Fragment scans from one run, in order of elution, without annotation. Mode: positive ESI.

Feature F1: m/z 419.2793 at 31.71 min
mz,Height
149.0688,88
186.8427,47
254.9229,855
268.9355,1000
275.0516,60
279.1161,50
293.1417,55
301.3040,53
336.2348,86
337.1526,87
350.9968,98
359.1253,50
361.0692,97
401.3362,130

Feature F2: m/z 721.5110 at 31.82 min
mz,Height
184.0448,455
397.3141,543
569.6402,252
578.7321,231
581.2776,704
636.2540,233
639.2020,718
649.3843,212
653.2232,681
661.2530,532
663.3035,1000
702.9645,411
703.7137,413
704.7139,343

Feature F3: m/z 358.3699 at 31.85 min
mz,Height
106.0117,98
339.3318,277
340.3637,1000
341.3944,129

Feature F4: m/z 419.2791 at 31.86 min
mz,Height
127.1691,46
254.9591,625
268.9900,1000
274.9492,63
293.1295,85
336.0992,45
337.0999,209
359.2572,61
401.2258,71

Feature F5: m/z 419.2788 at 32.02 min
mz,Height
127.0893,78
149.1262,87
254.9462,730
268.9900,1000
293.1157,78
301.2918,44
336.4084,85
337.0523,136
345.1705,41
351.0455,88
359.1265,67
363.2741,52
401.2886,116

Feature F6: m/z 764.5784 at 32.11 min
mz,Height
614.2725,189
662.6631,135
663.4802,353
666.5781,107
679.4846,145
682.2108,392
683.1180,166
696.3389,131
697.1411,126
704.6976,229
705.6288,131
706.3734,167
745.8575,221
746.5850,1000

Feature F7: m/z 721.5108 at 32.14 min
mz,Height
184.1092,437
366.4260,172
382.3756,192
397.3798,601
437.2460,577
636.3496,298
639.4166,1000
640.1442,173
652.0292,220
653.4163,196
661.3201,483
663.2829,555
685.6301,174
703.5857,399

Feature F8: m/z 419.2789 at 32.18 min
mz,Height
255.0418,697
269.0150,1000
275.2060,88
336.6712,76
337.3370,169
351.1512,61
359.1727,112
401.4240,86

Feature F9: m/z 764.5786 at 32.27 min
mz,Height
495.4410,87
532.8423,85
546.6025,92
577.3159,107
620.1491,109
628.8569,93
663.4894,89
682.4261,239
696.7395,406
704.6310,99
705.5398,139
706.4456,113
745.8265,353
746.6591,1000

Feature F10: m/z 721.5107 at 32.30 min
mz,Height
184.1120,232
397.3250,311
431.0884,240
437.2916,307
581.2975,203
597.5593,257
601.5675,236
639.1896,1000
653.0992,684
661.4616,389
663.5562,390
702.7690,258
703.5245,340
704.7070,207

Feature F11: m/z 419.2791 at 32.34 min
mz,Height
127.0573,95
149.0423,57
254.9857,774
269.0112,1000
275.0944,89
293.1735,41
301.1752,65
337.1842,136
351.0937,65
361.2243,54

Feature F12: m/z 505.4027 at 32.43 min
mz,Height
253.0435,166
305.0553,189
341.0609,183
420.1104,154
423.1883,856
424.2919,210
431.3443,225
437.1424,781
444.4910,222
445.3647,422
447.3906,187
487.5309,1000
488.4364,521
496.9768,389

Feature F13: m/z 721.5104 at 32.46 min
mz,Height
184.0865,403
397.3522,384
415.3082,249
557.2294,281
561.5128,286
577.2985,210
581.1476,255
597.5649,299
638.7417,640
639.4107,474
653.1662,479
661.6532,528
663.5509,1000
703.5309,638

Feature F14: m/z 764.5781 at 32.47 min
mz,Height
283.2128,140
615.1675,146
624.3498,109
627.8873,112
628.9978,118
679.9592,181
682.2493,210
683.2216,228
696.5025,398
697.2967,124
705.1564,245
720.2093,110
746.5898,1000
747.6767,119

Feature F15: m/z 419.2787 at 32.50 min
mz,Height
255.0638,977
269.0037,1000
275.1857,80
293.1653,79
336.3511,46
337.2385,133
351.0778,109
359.2424,94
401.4884,118

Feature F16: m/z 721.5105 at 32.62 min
mz,Height
184.0628,368
397.3112,429
437.3212,467
581.2274,463
601.4788,259
605.3846,408
636.4137,260
638.8039,282
639.6099,265
652.7477,317
660.9880,504
661.6447,458
663.1814,1000
703.7448,653

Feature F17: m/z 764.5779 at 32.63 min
mz,Height
291.2974,99
613.2722,127
614.0958,138
663.4793,258
682.2417,278
683.0577,301
696.5961,125
703.9078,173
705.3812,95
707.4033,101
730.4907,97
745.6317,156
746.5590,1000
747.5427,96

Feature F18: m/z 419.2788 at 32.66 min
mz,Height
148.9715,84
254.9526,747
268.9892,1000
275.1032,72
301.1704,65
337.2395,205
351.0984,136
361.4363,91
375.2465,106
401.4167,129

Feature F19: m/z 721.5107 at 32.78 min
mz,Height
367.0021,232
397.1852,533
437.3143,246
489.4604,232
597.6016,414
601.4420,276
623.6129,318
636.5905,526
639.0627,1000
652.6735,228
661.3139,413
663.5012,399
702.7665,372
703.7775,825

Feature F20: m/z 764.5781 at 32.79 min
mz,Height
508.3813,114
600.4100,90
623.2589,107
628.8860,100
663.5172,211
679.4263,120
682.1584,209
683.1599,88
696.2867,121
697.2034,93
704.3389,245
728.8766,123
746.5844,1000
748.0040,156

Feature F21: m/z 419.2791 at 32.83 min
mz,Height
127.1588,67
149.0015,58
254.9347,634
268.9232,1000
275.1151,106
336.3622,52
337.2103,153
351.0772,67
358.9990,41

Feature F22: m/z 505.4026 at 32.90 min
mz,Height
241.0327,238
355.0402,244
387.1183,193
420.1675,300
423.1304,703
424.1382,294
437.1364,413
438.1968,205
443.3895,252
445.4442,618
447.2616,335
487.5263,1000
488.4118,889
497.4540,406

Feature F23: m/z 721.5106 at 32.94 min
mz,Height
184.1175,679
397.3059,966
437.1961,449
570.9717,670
577.4929,393
581.5831,469
636.4899,459
639.4257,523
653.1899,532
661.6339,638
663.5353,1000
677.5288,461
703.6761,782
704.5170,458

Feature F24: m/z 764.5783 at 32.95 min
mz,Height
181.0222,79
493.3235,93
599.7147,73
679.3525,97
682.2757,84
683.0308,123
696.5815,108
704.4396,197
705.3359,110
706.4815,248
721.5775,140
745.6345,174
746.6137,1000
747.5454,158

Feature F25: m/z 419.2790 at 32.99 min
mz,Height
149.0704,61
254.9904,689
268.9937,1000
275.0644,40
337.0950,208
351.0076,56
359.1636,48
401.3772,63

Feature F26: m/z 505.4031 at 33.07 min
mz,Height
283.1342,229
297.3472,214
341.1416,331
355.2172,386
369.1611,318
420.1140,254
423.2069,1000
424.0856,302
437.2860,401
445.1292,891
447.3384,405
487.2003,823
488.4474,907
496.9308,328

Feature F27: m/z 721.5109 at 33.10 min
mz,Height
184.0831,889
364.4038,238
397.3253,661
437.2829,254
540.6832,294
570.0172,245
571.2970,292
581.5259,363
636.4304,511
639.0964,1000
653.0697,455
661.1876,458
663.3231,737
704.5601,241

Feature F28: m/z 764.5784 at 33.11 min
mz,Height
508.2944,87
614.2631,83
620.1502,91
622.5285,88
623.4867,86
628.1614,75
679.4071,73
682.8221,333
690.6683,68
695.9433,107
697.0949,160
704.5936,156
705.5649,134
746.5473,1000

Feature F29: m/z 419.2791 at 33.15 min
mz,Height
149.1243,61
254.9511,792
267.8765,45
269.0086,1000
275.1272,81
293.1621,61
337.1584,141
350.9744,105
361.2570,54

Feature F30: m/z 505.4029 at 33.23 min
mz,Height
253.1835,161
263.2590,249
282.9695,153
355.0140,375
420.4361,237
423.1181,897
431.3485,185
436.8750,316
445.1950,469
446.4373,159
447.2947,520
486.5088,214
487.3964,1000
488.4745,607

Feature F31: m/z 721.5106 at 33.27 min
mz,Height
184.0128,579
359.1517,633
489.4762,434
549.4629,590
570.7381,815
581.9528,411
623.8365,401
636.4016,787
638.8620,1000
639.5219,555
653.3748,602
661.3425,933
663.4607,564
703.7013,465

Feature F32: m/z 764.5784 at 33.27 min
mz,Height
507.2797,116
508.2264,98
663.7731,379
682.3040,357
683.2711,206
696.0322,248
696.9755,123
703.6255,132
704.6520,199
706.3013,129
718.4804,122
745.4489,237
746.5262,1000
747.6925,181

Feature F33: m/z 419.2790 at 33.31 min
mz,Height
127.1434,59
149.0867,54
186.9628,45
255.0685,772
269.0122,1000
275.2081,47
334.2386,41
337.3130,150
351.2257,100
401.4203,127

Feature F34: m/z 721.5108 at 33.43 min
mz,Height
184.1519,325
397.4056,290
437.2435,264
438.2697,165
575.5756,184
581.5775,195
597.5566,263
636.2437,313
638.7308,555
639.3915,1000
653.1995,202
663.4127,454
677.2146,185
703.5928,583

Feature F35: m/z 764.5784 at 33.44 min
mz,Height
408.3979,70
613.9255,96
663.2897,147
679.3719,77
682.3517,233
683.3954,70
695.6821,128
696.7003,120
704.3311,76
705.3605,96
706.5269,188
720.4799,87
745.6165,214
746.5944,1000

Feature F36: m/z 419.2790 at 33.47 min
mz,Height
127.0209,61
148.9760,76
254.9380,818
268.9406,1000
275.2176,42
293.2488,45
336.8520,169
350.9480,60
359.1508,60
361.1605,91
401.3539,156

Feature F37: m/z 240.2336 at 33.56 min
mz,Height
100.1346,978
136.1550,294
140.0403,213
150.0956,1000
152.2005,282
168.2169,212
169.1888,216
173.0081,686
181.1774,834
181.9487,575
198.1190,270
207.1851,339
222.1374,479
223.2174,648

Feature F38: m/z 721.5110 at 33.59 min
mz,Height
184.0982,359
397.4323,302
437.4325,185
492.2217,144
557.3019,294
595.3047,136
623.6015,219
639.1397,1000
639.8890,133
652.3038,201
653.1648,420
661.3608,235
663.5620,702
703.8942,179

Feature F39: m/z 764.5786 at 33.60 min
mz,Height
443.3094,101
663.4000,163
679.0705,147
681.7925,121
682.4493,197
683.0992,194
692.8554,148
696.0756,277
697.0517,177
706.4682,149
721.4576,131
745.4111,151
746.5019,1000
747.4706,200

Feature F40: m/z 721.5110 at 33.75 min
mz,Height
387.4069,286
397.4534,349
437.2336,322
465.3505,261
557.3500,381
571.2791,339
577.3339,333
595.4743,543
639.3907,523
653.3030,635
661.3906,265
663.5623,1000
702.9115,408
703.7880,422

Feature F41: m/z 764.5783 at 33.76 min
mz,Height
297.1365,133
604.4079,175
614.2723,118
614.9666,178
679.0125,153
679.9404,128
682.1448,320
696.5267,179
705.8971,200
721.4280,242
745.5790,175
746.4637,1000
747.4735,276
763.0121,118

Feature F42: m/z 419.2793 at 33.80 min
mz,Height
127.1389,56
149.0193,47
254.9665,718
269.0005,1000
275.2570,41
336.3588,57
337.1410,182
351.0774,62
359.2125,63
361.3695,43

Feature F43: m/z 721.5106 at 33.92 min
mz,Height
184.0317,284
397.4547,395
437.2198,358
517.2092,246
541.3270,289
581.1505,501
597.5891,367
639.1981,1000
652.7947,485
661.0320,328
663.4623,904
687.9554,263
702.7485,375
703.6893,660

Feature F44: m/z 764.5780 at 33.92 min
mz,Height
463.1426,138
493.4998,116
547.6221,109
620.4073,205
628.7958,228
663.4412,164
681.9706,151
682.8651,129
696.9212,131
704.3090,200
705.3716,155
706.9399,187
745.5927,213
746.5217,1000

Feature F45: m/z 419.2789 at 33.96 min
mz,Height
148.9309,73
254.9742,716
268.9601,1000
275.1329,85
293.1877,57
337.1075,142
338.3632,48
351.2099,96
359.2285,46
361.1365,75

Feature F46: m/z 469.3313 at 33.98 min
mz,Height
171.0424,45
329.2213,1000
343.1842,41
387.1586,170
400.9879,43
411.3609,141

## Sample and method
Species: Homo sapiens
Mass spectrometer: LTQ Orbitrap Velos
Strain: HEK293T
Treatment: viral protein NSP5 plasmid
Material: cells
Time: 48 h
Data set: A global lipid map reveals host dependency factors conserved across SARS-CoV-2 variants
